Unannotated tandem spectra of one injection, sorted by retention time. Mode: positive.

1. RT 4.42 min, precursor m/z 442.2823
[119.087,4]  [145.100,4]  [159.118,5]  [161.137,6]
[185.093,5]  [185.137,10]  [199.146,4]  [203.150,9]
[221.157,22]  [257.115,5]  [293.192,5]  [320.213,4]
[347.187,4]  [366.196,4]  [371.267,4]  [418.255,6]
[440.254,8]  [442.283,100]

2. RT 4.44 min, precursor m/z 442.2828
[144.102,7]  [149.134,11]  [159.118,6]  [175.150,10]
[183.117,7]  [185.134,8]  [187.120,7]  [189.122,6]
[221.148,6]  [329.169,7]  [382.210,9]  [387.263,7]
[389.254,7]  [401.167,8]  [423.286,8]  [439.280,7]
[440.218,8]  [442.284,100]

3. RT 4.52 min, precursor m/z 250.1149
[115.052,5]  [133.100,5]  [134.047,17]  [149.014,8]
[160.089,6]  [168.103,5]  [174.148,6]  [177.045,5]
[182.052,66]  [183.053,5]  [184.048,8]  [194.049,9]
[203.145,41]  [219.125,9]  [228.124,6]  [231.139,5]
[232.147,11]  [250.115,100]

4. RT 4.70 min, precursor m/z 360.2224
[121.104,9]  [163.114,6]  [187.151,9]  [202.220,6]
[223.166,8]  [229.161,8]  [237.190,6]  [247.170,26]
[279.141,6]  [283.191,5]  [325.191,5]  [341.245,12]
[343.149,7]  [343.196,62]  [344.192,6]  [358.233,6]
[358.370,100]  [360.222,87]

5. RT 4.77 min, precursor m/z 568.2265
[86.097,5]  [355.263,8]  [393.211,16]  [394.215,7]
[411.223,51]  [412.223,14]  [429.232,22]  [430.239,7]
[447.247,25]  [448.242,9]  [509.190,6]  [527.199,49]
[528.203,12]  [529.201,8]  [545.211,100]  [546.214,19]
[547.208,13]  [566.386,6]

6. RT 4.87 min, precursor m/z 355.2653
[91.052,5]  [107.083,5]  [133.102,6]  [135.118,5]
[145.105,9]  [161.135,13]  [162.068,4]  [173.135,5]
[195.140,5]  [199.149,8]  [200.203,7]  [213.166,8]
[227.149,5]  [301.220,5]  [337.263,5]  [339.192,4]
[353.233,43]  [355.267,100]

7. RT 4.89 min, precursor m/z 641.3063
[180.106,50]  [251.121,12]  [301.099,15]  [303.174,32]
[308.114,15]  [329.147,24]  [373.123,33]  [374.129,38]
[375.135,12]  [429.170,21]  [430.168,12]  [498.210,47]
[499.233,16]  [500.233,15]  [514.206,16]  [516.223,15]
[639.296,89]  [641.301,100]

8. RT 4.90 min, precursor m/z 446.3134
[85.026,15]  [133.101,9]  [135.117,7]  [194.099,5]
[228.102,6]  [239.202,7]  [249.193,5]  [325.148,5]
[334.212,6]  [341.233,8]  [371.268,7]  [373.242,5]
[391.275,5]  [395.295,5]  [444.244,7]  [444.293,31]
[444.329,6]  [446.314,100]

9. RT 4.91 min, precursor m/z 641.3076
[180.104,33]  [280.120,12]  [301.161,26]  [302.163,13]
[304.175,12]  [333.132,14]  [335.146,16]  [373.121,45]
[374.123,17]  [375.140,17]  [430.169,14]  [431.185,17]
[498.202,18]  [514.197,13]  [516.216,17]  [638.292,16]
[639.288,73]  [641.312,100]

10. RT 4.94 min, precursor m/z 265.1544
[81.068,30]  [85.066,18]  [111.001,21]  [131.087,23]
[132.008,18]  [135.119,18]  [163.081,32]  [168.060,21]
[178.105,29]  [183.114,21]  [196.095,20]  [215.057,23]
[224.127,18]  [233.133,43]  [242.138,35]  [254.145,50]
[255.151,28]  [263.151,100]

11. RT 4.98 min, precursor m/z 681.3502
[192.101,23]  [204.106,19]  [219.092,13]  [220.102,21]
[264.089,14]  [266.106,100]  [268.122,14]  [294.186,17]
[301.156,29]  [303.177,13]  [317.198,24]  [343.167,34]
[389.173,55]  [390.178,35]  [391.188,26]  [556.270,26]
[679.326,25]  [681.357,66]

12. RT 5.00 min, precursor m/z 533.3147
[124.041,38]  [199.150,19]  [228.185,22]  [343.266,18]
[362.236,100]  [381.318,80]  [399.332,55]  [417.333,67]
[447.239,35]  [465.248,53]  [466.256,19]  [483.264,42]
[484.258,33]  [494.327,20]  [511.255,32]  [530.356,55]
[531.311,31]  [533.311,24]

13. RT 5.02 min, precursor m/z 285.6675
[147.118,14]  [162.023,16]  [172.107,13]  [196.095,18]
[206.116,20]  [215.121,45]  [224.128,100]  [227.143,14]
[233.132,59]  [234.135,20]  [242.137,75]  [245.142,22]
[251.144,76]  [253.110,14]  [254.157,25]  [260.149,98]
[263.153,47]  [272.158,55]

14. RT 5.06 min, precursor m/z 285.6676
[159.122,15]  [161.134,10]  [164.089,11]  [196.096,13]
[206.119,24]  [215.122,53]  [223.118,11]  [224.128,100]
[233.135,30]  [242.139,29]  [245.140,15]  [251.146,27]
[254.155,16]  [260.148,43]  [263.160,17]  [272.164,23]
[274.162,39]  [283.162,19]

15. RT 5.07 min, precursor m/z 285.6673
[156.076,18]  [191.109,17]  [200.115,19]  [206.118,21]
[215.059,14]  [215.123,48]  [223.126,14]  [224.130,100]
[232.124,15]  [233.129,24]  [242.137,37]  [251.140,33]
[254.144,15]  [260.152,21]  [263.156,42]  [272.158,30]
[274.160,15]  [283.163,17]

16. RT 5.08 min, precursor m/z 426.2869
[135.118,10]  [145.098,6]  [146.107,8]  [161.135,9]
[194.156,7]  [229.161,8]  [231.180,7]  [242.166,6]
[331.188,6]  [353.243,11]  [355.268,11]  [373.229,6]
[373.270,8]  [374.263,7]  [388.262,8]  [391.286,8]
[409.272,6]  [426.290,100]

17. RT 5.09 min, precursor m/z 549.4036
[148.954,3]  [158.096,8]  [175.119,7]  [223.154,4]
[264.185,4]  [309.179,4]  [317.106,4]  [339.273,4]
[371.259,4]  [445.204,5]  [496.371,4]  [526.526,3]
[527.218,4]  [532.395,7]  [537.751,4]  [547.323,11]
[547.357,9]  [549.402,100]

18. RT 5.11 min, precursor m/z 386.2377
[133.102,28]  [157.102,47]  [171.124,27]  [197.133,25]
[239.186,27]  [259.223,19]  [333.182,17]  [337.261,20]
[339.220,22]  [351.251,26]  [353.250,27]  [355.267,26]
[356.267,18]  [357.232,31]  [369.208,100]  [369.279,32]
[371.258,46]  [384.276,25]

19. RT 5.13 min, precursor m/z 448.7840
[133.103,20]  [147.114,25]  [159.115,23]  [175.085,19]
[225.170,18]  [329.239,20]  [355.259,62]  [392.239,19]
[409.211,18]  [419.263,52]  [419.778,25]  [429.238,48]
[431.322,37]  [437.274,39]  [437.783,44]  [446.347,51]
[447.245,100]  [448.784,21]

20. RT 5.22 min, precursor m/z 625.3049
[148.077,25]  [166.040,18]  [273.160,26]  [275.179,23]
[291.176,23]  [292.175,14]  [301.104,27]  [333.129,21]
[335.145,14]  [374.131,19]  [375.136,19]  [468.215,17]
[498.211,20]  [499.214,16]  [500.226,28]  [622.026,15]
[623.298,100]  [625.307,99]

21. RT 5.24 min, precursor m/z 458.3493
[343.172,7]  [343.263,6]  [355.265,9]  [357.280,6]
[362.229,12]  [363.248,8]  [399.706,7]  [400.733,6]
[401.252,7]  [408.235,6]  [409.240,7]  [418.252,9]
[427.254,10]  [436.270,8]  [445.211,9]  [446.283,6]
[447.247,9]  [458.348,100]

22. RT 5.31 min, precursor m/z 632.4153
[345.142,8]  [355.265,22]  [356.267,9]  [373.281,6]
[393.210,6]  [411.224,10]  [429.232,20]  [430.238,8]
[447.248,47]  [448.253,18]  [450.255,6]  [465.257,19]
[466.259,6]  [483.263,9]  [614.404,8]  [615.395,7]
[623.415,9]  [632.412,100]

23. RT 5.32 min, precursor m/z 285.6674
[81.070,11]  [119.087,11]  [159.119,14]  [203.107,28]
[206.117,13]  [215.124,58]  [224.127,100]  [225.130,15]
[233.133,68]  [242.138,27]  [245.144,12]  [251.141,18]
[254.146,35]  [260.148,32]  [263.151,44]  [265.160,10]
[272.159,46]  [274.159,19]

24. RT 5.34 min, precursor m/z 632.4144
[199.148,7]  [301.156,6]  [337.254,9]  [345.146,7]
[355.267,38]  [356.269,5]  [373.276,9]  [391.284,6]
[429.232,23]  [430.240,7]  [447.243,50]  [448.249,7]
[465.259,11]  [605.411,9]  [614.399,6]  [615.906,6]
[630.322,5]  [632.415,100]

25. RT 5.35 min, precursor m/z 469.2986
[355.265,23]  [356.267,14]  [411.227,14]  [412.232,8]
[428.270,12]  [429.234,29]  [430.241,10]  [431.282,21]
[432.282,9]  [437.275,52]  [437.779,28]  [438.777,8]
[446.282,100]  [446.780,34]  [447.243,82]  [447.286,20]
[448.246,11]  [465.254,19]

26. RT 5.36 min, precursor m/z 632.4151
[222.122,6]  [345.147,16]  [355.269,22]  [356.268,9]
[373.262,8]  [374.269,9]  [391.280,10]  [410.263,8]
[411.222,17]  [429.237,16]  [430.236,9]  [447.247,30]
[448.243,10]  [465.255,15]  [614.898,7]  [630.288,7]
[630.343,7]  [632.414,100]

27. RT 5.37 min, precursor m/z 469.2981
[133.102,6]  [355.266,13]  [410.252,9]  [411.222,7]
[419.266,11]  [429.233,18]  [431.282,23]  [437.277,39]
[437.781,28]  [446.282,100]  [446.781,39]  [447.245,58]
[448.249,12]  [449.287,6]  [449.794,6]  [457.788,10]
[458.293,8]  [465.250,14]

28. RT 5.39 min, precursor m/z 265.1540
[121.108,23]  [129.071,23]  [203.105,26]  [205.058,34]
[206.118,22]  [214.114,39]  [215.122,40]  [224.128,86]
[229.124,26]  [233.130,78]  [242.137,42]  [251.141,36]
[252.144,27]  [253.145,35]  [254.152,34]  [257.112,23]
[263.125,35]  [263.156,100]

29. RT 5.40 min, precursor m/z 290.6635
[79.054,9]  [99.922,12]  [131.088,11]  [137.054,11]
[145.100,9]  [145.991,9]  [146.998,10]  [149.015,19]
[178.079,9]  [222.112,9]  [229.202,11]  [258.085,13]
[261.155,12]  [268.131,10]  [277.129,10]  [279.157,100]
[287.134,10]  [288.169,13]

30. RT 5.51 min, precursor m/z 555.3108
[109.102,3]  [119.088,7]  [121.100,4]  [133.102,4]
[144.104,6]  [165.044,4]  [189.162,9]  [249.193,4]
[293.155,4]  [334.216,6]  [357.291,4]  [359.176,4]
[538.334,4]  [552.263,3]  [552.318,8]  [553.268,4]
[553.338,4]  [555.311,100]

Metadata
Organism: Mus musculus
Acquired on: maXis
Preparation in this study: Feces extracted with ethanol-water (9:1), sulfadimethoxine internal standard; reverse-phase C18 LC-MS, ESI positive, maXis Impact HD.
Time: 11 months
Method: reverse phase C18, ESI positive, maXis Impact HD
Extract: ethanol-water (9:1)
Health: NASH, HCC, CD8KO
Material: feces
Genotype: Cd8a knockout
Strain: C57Bl/6
Antibiotics: none
Treatment: high-fat diet
Study: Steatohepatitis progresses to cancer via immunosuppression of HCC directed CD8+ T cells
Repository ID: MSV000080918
